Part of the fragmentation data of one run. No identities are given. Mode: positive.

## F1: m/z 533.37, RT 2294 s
431.5055 (7), 459.4149 (12), 473.4899 (100), 474.3623 (52), 475.3759 (15), 477.5585 (10), 491.4838 (8), 497.4374 (10), 515.4567 (75), 516.3383 (13)

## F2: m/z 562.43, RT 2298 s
467.1641 (40), 474.3752 (12), 475.3242 (19), 502.4064 (10), 506.3876 (12), 527.4186 (11), 543.6968 (18), 544.4613 (100), 545.3442 (25), 553.8998 (9)

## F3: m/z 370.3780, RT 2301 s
314.3203 (10), 325.3551 (13), 340.4222 (5), 342.3538 (16), 352.4000 (100), 353.3214 (12), 355.2189 (6)

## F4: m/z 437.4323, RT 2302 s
109.0839 (64), 111.0986 (39), 123.0857 (62), 125.1256 (43), 137.1385 (51), 151.1501 (88), 165.1297 (47), 193.1635 (70), 401.4068 (54), 419.3896 (100)

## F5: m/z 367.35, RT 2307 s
111.1389 (7), 191.1194 (6), 241.2779 (8), 269.3073 (8), 283.2669 (10), 297.2530 (7), 311.3636 (14), 331.3834 (21), 349.3072 (100), 350.3571 (8)

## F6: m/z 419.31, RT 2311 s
127.1086 (72), 149.0201 (24), 167.1056 (5), 261.1845 (12), 275.0802 (100), 289.2382 (12), 293.1759 (31), 307.2965 (5), 363.2568 (15), 401.4136 (18)

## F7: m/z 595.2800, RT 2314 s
239.1978 (31), 321.9574 (23), 539.2575 (15), 576.6095 (6), 578.1088 (100)

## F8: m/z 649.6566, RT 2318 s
312.3224 (100), 338.3298 (10)

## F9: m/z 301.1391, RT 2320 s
124.1331 (2), 199.1570 (2), 213.9226 (2), 219.0883 (2), 240.2318 (9), 245.0761 (3), 262.8631 (2), 272.9150 (2), 282.3134 (8), 301.1394 (100)

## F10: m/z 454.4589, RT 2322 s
329.1900 (4), 394.3454 (7), 409.3719 (6), 419.3315 (6), 422.4964 (6), 436.4405 (32), 437.3549 (100)

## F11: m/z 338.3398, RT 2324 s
226.2198 (4), 240.2471 (5), 254.2668 (4), 268.3111 (5), 303.3542 (47), 321.3057 (100)

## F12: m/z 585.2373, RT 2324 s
211.1734 (21), 340.0769 (12), 566.7108 (6), 568.1501 (100)

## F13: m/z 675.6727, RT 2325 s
184.0724 (100), 185.0760 (29), 186.0762 (11)

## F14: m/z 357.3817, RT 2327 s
233.2120 (11), 265.3088 (11), 269.1021 (14), 283.3297 (22), 297.2963 (9), 301.3582 (50), 311.2563 (11), 321.2961 (10), 327.3248 (12), 339.3882 (100)

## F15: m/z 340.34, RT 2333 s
284.3131 (6), 305.3492 (41), 322.3349 (11), 323.3635 (100)

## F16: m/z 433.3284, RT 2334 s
85.0593 (26), 127.0697 (34), 141.1065 (33), 166.9749 (10), 275.1537 (29), 289.1096 (35), 293.1823 (59), 307.1671 (41), 377.2449 (100), 415.5081 (27)

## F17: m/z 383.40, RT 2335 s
270.3177 (23), 271.3404 (9), 285.3278 (44), 311.3715 (8), 323.3105 (17), 324.3367 (13), 327.2157 (15), 341.3383 (8), 365.4328 (100), 366.3708 (14)

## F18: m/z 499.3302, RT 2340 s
387.2067 (21), 443.2692 (100), 499.3314 (13)

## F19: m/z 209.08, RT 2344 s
149.0468 (99), 167.0655 (63), 191.1619 (100)

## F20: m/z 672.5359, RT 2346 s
475.3924 (37), 476.5387 (4), 501.4041 (6), 560.4138 (100), 561.4484 (6), 612.5273 (20), 613.5839 (4), 672.5381 (19)

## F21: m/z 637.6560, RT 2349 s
312.3768 (13), 326.3611 (72), 459.3486 (4), 525.3445 (5), 581.3097 (100), 582.3646 (19), 619.5890 (16), 620.4715 (5), 629.0886 (16)

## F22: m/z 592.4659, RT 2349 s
104.1063 (100), 184.0726 (20), 592.4672 (61)

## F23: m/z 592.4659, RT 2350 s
184.0887 (19), 531.5290 (19), 532.6953 (11), 533.7059 (15), 536.3602 (25), 546.4709 (9), 547.5024 (19), 574.5300 (100), 575.5693 (36), 584.1095 (9)

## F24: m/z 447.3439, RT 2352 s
85.1187 (21), 141.1656 (94), 149.1157 (7), 289.1206 (100), 307.1605 (34), 335.3822 (8), 363.4002 (6), 389.4394 (10), 391.2094 (25), 429.4211 (59)

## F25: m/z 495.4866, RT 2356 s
208.1965 (7), 365.0382 (5), 437.4226 (14), 439.2985 (48), 440.2761 (9), 448.4580 (51), 459.4848 (14), 477.5042 (100), 478.4749 (88), 479.5447 (9)

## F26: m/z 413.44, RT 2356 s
171.0038 (12), 189.0153 (21), 217.1207 (5), 245.1536 (8), 301.1397 (100), 302.1436 (17), 324.3324 (6), 395.3252 (5), 395.3965 (5), 395.4420 (6)

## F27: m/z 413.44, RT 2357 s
245.1674 (25), 287.1808 (14), 301.2288 (44), 353.3391 (14), 355.4042 (15), 357.2899 (40), 367.3243 (14), 368.4332 (18), 395.3610 (100), 396.3381 (67)

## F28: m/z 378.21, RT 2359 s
99.0704 (16), 115.0645 (39), 123.1251 (19), 125.1436 (14), 248.2413 (16), 308.3571 (16), 322.3120 (23), 348.3606 (43), 360.2827 (100), 361.3010 (40)

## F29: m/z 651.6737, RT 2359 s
483.1912 (10), 539.2527 (100), 595.3153 (48)

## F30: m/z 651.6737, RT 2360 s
326.3610 (100), 539.2932 (5), 595.3428 (59), 596.3696 (19)

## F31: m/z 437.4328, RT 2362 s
109.0857 (69), 111.0813 (43), 123.0830 (64), 125.1041 (56), 137.0986 (54), 151.1349 (100), 165.1335 (54), 193.1706 (64), 401.4088 (59), 419.4420 (91)

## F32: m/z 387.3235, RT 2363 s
173.0786 (8), 201.1292 (100), 219.1276 (9), 331.2419 (8), 369.2948 (7), 370.2947 (10)

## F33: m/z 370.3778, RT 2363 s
97.1004 (4), 314.1849 (4), 324.3225 (7), 325.3279 (25), 340.3550 (7), 342.3703 (12), 352.3559 (100)

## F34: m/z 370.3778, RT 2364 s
113.1302 (4), 300.2742 (5), 314.3227 (4), 325.3928 (7), 326.3452 (5), 352.3398 (100), 353.3742 (11), 355.0535 (5)

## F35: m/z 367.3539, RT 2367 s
199.1532 (6), 213.2300 (7), 227.2870 (8), 241.2396 (8), 255.2686 (8), 283.2653 (13), 307.3346 (6), 309.2612 (5), 349.3362 (100), 350.3775 (8)

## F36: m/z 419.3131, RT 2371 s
113.0919 (6), 127.1085 (66), 149.0038 (19), 261.0675 (12), 275.1061 (100), 289.1753 (10), 293.1898 (19), 401.3823 (11)

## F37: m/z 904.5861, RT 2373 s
287.0848 (25), 645.6816 (19), 812.4292 (43), 813.5410 (51), 817.6611 (67), 818.7333 (51), 841.5868 (35), 869.7038 (26), 886.8055 (44), 887.8045 (100)

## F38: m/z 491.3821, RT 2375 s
123.0889 (5), 431.4827 (12), 433.3846 (10), 435.3492 (13), 445.4026 (6), 455.5357 (13), 473.4349 (100), 474.4426 (12)

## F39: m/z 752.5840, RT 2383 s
199.1678 (17), 227.1708 (100), 255.2669 (34), 283.3205 (9), 359.3144 (5), 734.7206 (6), 735.6945 (6)

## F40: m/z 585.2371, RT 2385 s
211.1388 (19), 339.9557 (12), 566.7405 (4), 568.1047 (100)

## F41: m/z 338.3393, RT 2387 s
198.1981 (4), 226.2666 (5), 240.2719 (6), 254.3179 (5), 268.2696 (5), 303.3671 (50), 321.3663 (100)

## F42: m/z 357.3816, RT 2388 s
171.0522 (27), 189.1440 (11), 203.1960 (27), 269.2399 (22), 283.2121 (23), 295.2145 (17), 312.3785 (83), 313.2891 (13), 339.4025 (100), 340.4117 (22)

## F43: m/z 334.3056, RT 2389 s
111.1166 (3), 123.0775 (3), 189.9755 (3), 235.8746 (4), 267.9932 (3), 278.0922 (18), 322.9029 (4), 334.3073 (100)

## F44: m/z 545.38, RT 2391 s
471.4114 (16), 482.2823 (6), 488.7232 (10), 489.4247 (25), 499.4152 (12), 500.3390 (100), 509.6794 (6), 526.7823 (9), 527.4810 (73), 528.4088 (16)

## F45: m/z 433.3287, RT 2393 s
85.1047 (62), 127.1166 (100), 141.1024 (90), 149.0199 (13), 167.1214 (4), 275.1447 (83), 289.0954 (77), 293.1684 (67), 307.1660 (52), 415.3605 (9)

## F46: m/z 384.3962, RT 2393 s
310.3088 (27), 323.3292 (100), 328.3551 (9), 338.3769 (9), 366.3714 (62)

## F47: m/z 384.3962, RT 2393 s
323.3250 (38), 366.3960 (100), 367.3332 (11)

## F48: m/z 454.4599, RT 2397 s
183.1912 (7), 239.2450 (6), 267.2999 (5), 315.2257 (11), 329.2491 (18), 333.0138 (7), 409.4583 (7), 419.3992 (6), 436.3940 (48), 437.3477 (100)

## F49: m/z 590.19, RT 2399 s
181.1283 (6), 385.1652 (7), 490.5565 (11), 530.4158 (16), 531.5111 (11), 532.5796 (8), 555.4837 (10), 571.5754 (25), 572.5054 (72), 573.4489 (100)

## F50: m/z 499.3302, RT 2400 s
387.2063 (18), 443.2687 (100), 499.3309 (16)

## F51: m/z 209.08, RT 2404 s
149.0427 (97), 167.0411 (51), 191.0577 (100)

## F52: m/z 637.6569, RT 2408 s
312.3194 (20), 326.3180 (100), 580.6709 (4), 581.3299 (26), 582.3787 (5), 619.6107 (5)

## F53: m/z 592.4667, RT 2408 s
104.1063 (100), 124.9992 (4), 184.0726 (23), 592.4675 (65)

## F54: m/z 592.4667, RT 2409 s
184.0788 (25), 295.1678 (8), 462.4326 (11), 516.6809 (8), 531.4575 (22), 532.6715 (12), 533.5245 (25), 536.4989 (34), 574.6389 (100), 575.6371 (28)

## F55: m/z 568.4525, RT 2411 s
311.2751 (5), 368.3460 (100), 369.3434 (10)

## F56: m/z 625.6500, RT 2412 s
313.3608 (100), 314.3199 (55), 339.2773 (8)

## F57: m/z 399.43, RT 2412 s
111.0434 (22), 129.0540 (24), 143.0102 (17), 199.0721 (66), 231.1730 (100), 273.2194 (14), 281.3011 (23), 339.3431 (26), 369.3899 (24), 371.0689 (17)

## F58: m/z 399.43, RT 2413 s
129.1639 (7), 199.0948 (13), 231.1755 (39), 255.1835 (25), 273.2002 (13), 299.1873 (100), 300.2260 (7), 311.3457 (6), 381.3253 (26), 382.3643 (9)

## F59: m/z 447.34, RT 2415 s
85.1129 (25), 99.0866 (18), 141.0715 (96), 149.1219 (7), 289.1361 (100), 307.1531 (45), 389.3958 (11), 391.1013 (41), 429.3780 (56), 430.3905 (7)

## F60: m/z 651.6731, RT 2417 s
483.1909 (11), 539.2525 (100), 549.2739 (4), 595.3154 (48), 605.3373 (5)

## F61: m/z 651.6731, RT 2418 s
326.3202 (63), 539.2812 (9), 595.3106 (100), 596.3722 (29), 605.3662 (8)

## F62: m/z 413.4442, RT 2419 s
97.1008 (5), 111.0809 (5), 171.0051 (9), 189.0148 (17), 245.1525 (7), 245.1886 (5), 301.1394 (100), 302.1429 (14), 395.3347 (6), 395.4170 (5)

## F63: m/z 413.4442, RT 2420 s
149.1835 (13), 245.2669 (13), 283.1835 (18), 301.1969 (26), 357.3625 (21), 366.7030 (16), 369.3982 (12), 381.3826 (12), 395.3692 (100), 396.3948 (48)

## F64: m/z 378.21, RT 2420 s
94.0121 (19), 97.0991 (28), 99.0437 (37), 109.1007 (32), 246.9002 (19), 271.9304 (27), 348.3241 (100)

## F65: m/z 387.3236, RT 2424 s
173.1300 (9), 201.1279 (100), 219.1368 (10), 243.1671 (5), 331.2248 (7), 369.3920 (7), 370.3410 (4)

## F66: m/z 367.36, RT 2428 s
213.2639 (9), 227.2601 (9), 241.2638 (12), 269.2668 (21), 283.2610 (20), 309.3723 (6), 311.2808 (25), 331.3379 (13), 349.3198 (100), 350.2960 (10)

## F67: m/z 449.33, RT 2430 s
123.1333 (7), 141.1095 (7), 151.1932 (7), 165.0811 (16), 389.4138 (8), 391.4186 (9), 393.3901 (10), 413.4706 (13), 431.3601 (100), 432.2283 (8)

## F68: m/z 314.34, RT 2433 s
296.3464 (100)

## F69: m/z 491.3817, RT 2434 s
123.1012 (5), 403.3289 (5), 431.4474 (10), 433.4618 (14), 435.2864 (11), 449.3737 (4), 455.5225 (11), 473.4286 (100), 474.4243 (8)

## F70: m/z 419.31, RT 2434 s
109.1006 (5), 123.1165 (4), 149.0227 (100), 149.0597 (8)

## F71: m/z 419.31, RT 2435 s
141.1316 (8), 149.0233 (25), 261.1207 (13), 275.1132 (100), 289.1695 (9), 293.1641 (20), 321.1732 (30), 363.2276 (5), 401.3652 (18)

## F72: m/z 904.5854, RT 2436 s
287.0618 (57), 566.4129 (18), 641.8063 (19), 644.4484 (19), 813.4862 (67), 817.5794 (57), 818.7394 (37), 825.3417 (25), 886.6318 (100), 887.7435 (56)

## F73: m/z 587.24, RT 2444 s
211.1954 (12), 212.1466 (5), 250.1466 (6), 342.0714 (9), 568.7478 (7), 570.1405 (100)

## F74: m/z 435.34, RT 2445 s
127.1288 (22), 141.1553 (23), 142.1880 (22), 276.1809 (23), 277.1446 (20), 289.2077 (18), 290.2352 (27), 291.1871 (33), 377.3641 (50), 417.3727 (100)

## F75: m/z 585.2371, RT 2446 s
211.1735 (21), 340.0830 (11), 566.5967 (5), 568.1747 (100)

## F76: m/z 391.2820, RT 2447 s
71.0912 (14), 149.0121 (100), 167.0160 (20), 260.9491 (17), 279.1279 (89), 373.3341 (14)

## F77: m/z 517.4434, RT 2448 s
363.3593 (15), 405.3573 (100), 502.4888 (12)

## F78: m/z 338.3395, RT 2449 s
212.2124 (5), 226.2784 (4), 254.2734 (5), 268.3002 (5), 282.2573 (5), 303.3497 (47), 321.3582 (100)

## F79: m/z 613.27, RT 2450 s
264.2975 (18), 300.3104 (17), 327.2721 (21), 357.2375 (18), 358.1520 (22), 555.5256 (33), 557.2623 (64), 594.6950 (31), 595.4760 (100), 596.3597 (69)

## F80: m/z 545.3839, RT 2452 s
471.2273 (6), 489.2603 (33), 499.3965 (9), 500.3655 (100), 502.4709 (5), 527.4684 (40), 528.3786 (10)

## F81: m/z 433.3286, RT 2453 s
85.1141 (45), 99.1215 (17), 127.0904 (65), 141.1050 (76), 149.0644 (6), 275.0887 (74), 289.0927 (100), 293.2269 (18), 307.2083 (23)

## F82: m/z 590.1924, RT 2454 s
309.2055 (9), 492.5508 (7), 503.5231 (14), 529.6064 (12), 530.5030 (26), 531.5605 (28), 545.2574 (14), 571.5200 (36), 572.5148 (45), 573.3763 (100)

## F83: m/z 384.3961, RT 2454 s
310.3091 (35), 323.3294 (70), 324.3613 (6), 328.3561 (12), 342.3730 (6), 366.3713 (100)

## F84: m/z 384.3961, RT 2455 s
323.3937 (21), 366.3836 (100), 367.4222 (13)

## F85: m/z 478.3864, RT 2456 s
432.4051 (5), 433.3308 (100)

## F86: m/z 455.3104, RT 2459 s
245.2543 (27), 287.2898 (46), 315.1680 (58), 325.1595 (18), 329.2611 (21), 385.3995 (28), 399.2846 (100), 413.4149 (64), 436.7368 (40), 438.4724 (68)

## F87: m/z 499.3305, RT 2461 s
387.2066 (17), 443.2691 (100), 499.3315 (16)

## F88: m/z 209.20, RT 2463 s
139.1137 (5), 149.0620 (100), 167.0430 (48), 182.1828 (12), 191.0644 (84)

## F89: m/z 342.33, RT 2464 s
296.3300 (17), 311.2928 (100), 324.3603 (9)

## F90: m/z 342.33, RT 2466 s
311.3488 (100), 324.4044 (16), 325.3751 (36)

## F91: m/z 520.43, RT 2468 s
199.1771 (12), 406.4191 (8), 407.4060 (37), 408.4549 (34), 462.4767 (9), 464.4562 (10), 465.2936 (8), 502.5248 (100), 503.5071 (41), 505.5433 (7)

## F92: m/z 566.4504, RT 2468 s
104.1063 (100), 124.9992 (4), 184.0725 (21), 566.4512 (51)

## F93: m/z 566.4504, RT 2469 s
339.8177 (12), 506.4251 (40), 507.3957 (11), 508.5091 (34), 511.3660 (28), 521.4105 (18), 530.4908 (17), 531.4130 (16), 548.4764 (100), 549.4075 (69)

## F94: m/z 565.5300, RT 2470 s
417.4102 (8), 477.4413 (17), 491.4358 (9), 505.3481 (25), 507.5049 (56), 509.4877 (25), 519.5480 (19), 529.5976 (15), 547.4857 (100), 548.5018 (30)

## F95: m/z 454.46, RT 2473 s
183.2258 (14), 239.2666 (14), 267.2205 (16), 315.2417 (13), 329.2612 (20), 399.2515 (30), 409.4064 (11), 410.4864 (16), 436.4177 (94), 437.3694 (100)

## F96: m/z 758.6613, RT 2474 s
184.0369 (100), 208.0029 (16), 281.0241 (22), 429.1802 (19), 503.1763 (32), 573.6656 (71), 671.6343 (17), 699.6487 (30), 740.6734 (56), 741.6950 (38)

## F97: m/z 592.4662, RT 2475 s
104.1063 (100), 124.9993 (4), 184.0727 (22), 592.4676 (62)

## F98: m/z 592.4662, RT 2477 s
184.1475 (11), 515.5363 (10), 531.4450 (27), 532.5581 (27), 533.4933 (14), 534.3955 (11), 536.4203 (27), 573.6570 (9), 574.5875 (100), 575.3890 (15)

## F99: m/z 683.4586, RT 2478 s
314.3511 (9), 370.4456 (17), 429.1218 (10), 623.6022 (9), 624.5281 (51), 625.5945 (10), 649.0043 (4), 664.9630 (6), 666.2447 (100)

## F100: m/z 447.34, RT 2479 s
85.1208 (33), 99.1205 (20), 141.1370 (94), 288.3322 (9), 289.2245 (100), 307.2138 (51), 389.3259 (9), 391.2562 (39), 429.4483 (52), 431.1516 (5)

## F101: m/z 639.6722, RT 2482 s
284.9071 (12), 314.3316 (32), 353.3349 (16), 527.4261 (11), 581.5420 (31), 582.5585 (21), 583.4490 (100), 584.4178 (29), 621.5869 (62), 622.4994 (38)

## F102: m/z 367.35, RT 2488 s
227.2106 (9), 241.2557 (12), 255.3199 (7), 269.2788 (13), 283.2915 (10), 307.3357 (5), 311.3463 (18), 331.3589 (11), 349.3736 (100), 350.4072 (6)

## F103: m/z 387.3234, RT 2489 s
149.0660 (4), 173.0706 (13), 201.1230 (100), 202.1252 (5), 217.2267 (8), 219.1262 (11), 243.2224 (12), 331.1681 (5), 369.2803 (13), 370.3180 (6)

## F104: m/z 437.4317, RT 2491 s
109.1051 (32), 111.0925 (22), 123.1047 (30), 125.1304 (23), 151.1217 (59), 193.1859 (26), 381.3645 (27), 392.2684 (23), 401.4222 (36), 419.3912 (100)

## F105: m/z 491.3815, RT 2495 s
123.1645 (6), 389.3675 (5), 403.2654 (5), 433.5199 (18), 435.3225 (16), 445.6713 (8), 446.4211 (7), 455.5216 (7), 473.5078 (100), 474.5386 (8)

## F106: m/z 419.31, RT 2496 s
127.1280 (48), 141.1194 (10), 149.0078 (36), 261.1595 (15), 275.1600 (100), 289.0646 (15), 293.1469 (21), 321.1462 (69), 363.2562 (9), 401.4091 (23)

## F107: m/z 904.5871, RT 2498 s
282.8992 (56), 640.5259 (45), 813.6619 (100), 817.5898 (68), 819.6465 (34), 825.3931 (45), 845.6211 (34), 850.2569 (34), 886.9523 (33), 887.8107 (63)

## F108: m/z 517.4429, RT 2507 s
363.3262 (15), 405.3286 (100), 406.0333 (5), 445.3939 (5), 502.4259 (12)

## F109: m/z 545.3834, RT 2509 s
306.2850 (12), 307.2195 (19), 459.4513 (16), 487.4879 (12), 489.2532 (40), 500.4398 (12), 502.5051 (15), 526.3085 (12), 527.4641 (100), 528.4225 (22)

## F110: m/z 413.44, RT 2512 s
245.1787 (13), 269.2687 (13), 283.1722 (28), 301.1325 (79), 302.2301 (12), 350.4096 (12), 357.4232 (18), 366.3579 (13), 395.4531 (100), 396.4620 (52)

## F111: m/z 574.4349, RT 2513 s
487.5884 (20), 516.5536 (12), 517.3716 (11), 518.3484 (38), 519.4407 (10), 538.4106 (13), 539.3660 (17), 555.5671 (10), 556.4820 (100), 557.3961 (53)

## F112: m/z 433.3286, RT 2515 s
85.1121 (41), 99.0858 (17), 127.0842 (67), 141.1376 (71), 149.0344 (16), 275.0714 (100), 289.1075 (86), 293.1519 (28), 307.1360 (28), 415.3715 (7)

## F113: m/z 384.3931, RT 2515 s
189.9181 (5), 246.8783 (5), 310.3088 (36), 323.3300 (53), 324.3637 (13), 342.3725 (7), 354.3680 (7), 366.3716 (100), 378.0508 (5)

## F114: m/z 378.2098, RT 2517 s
95.0848 (96), 99.0433 (100), 109.1009 (76), 113.9694 (48), 240.9180 (38), 255.9442 (44), 278.7993 (45), 301.3416 (62), 326.6732 (45)

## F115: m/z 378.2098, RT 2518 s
97.0854 (30), 101.0861 (14), 115.1512 (18), 123.1038 (17), 157.1156 (19), 276.2283 (15), 304.2827 (14), 348.3872 (38), 360.2801 (100), 361.2926 (54)

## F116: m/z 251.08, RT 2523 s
209.1498 (1), 223.0855 (1), 241.9866 (1), 251.0805 (100)

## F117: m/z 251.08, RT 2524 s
123.0716 (9), 125.0301 (6), 140.1750 (5), 149.0828 (7), 175.1264 (16), 191.0796 (15), 194.8007 (11), 209.0739 (16), 215.2387 (8), 233.1339 (100)

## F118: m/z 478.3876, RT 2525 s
432.7316 (9), 433.3427 (100), 460.3551 (8)

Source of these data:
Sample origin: Homo sapiens
MS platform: LTQ Orbitrap Velos
Study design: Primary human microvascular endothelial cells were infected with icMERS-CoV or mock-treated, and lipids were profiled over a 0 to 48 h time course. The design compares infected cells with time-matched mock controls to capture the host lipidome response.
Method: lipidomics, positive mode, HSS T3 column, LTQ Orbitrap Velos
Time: 0 h
Material: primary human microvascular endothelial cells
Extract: MPLEx chloroform phase (lipids)
Treatment: icMERS-CoV infection
Data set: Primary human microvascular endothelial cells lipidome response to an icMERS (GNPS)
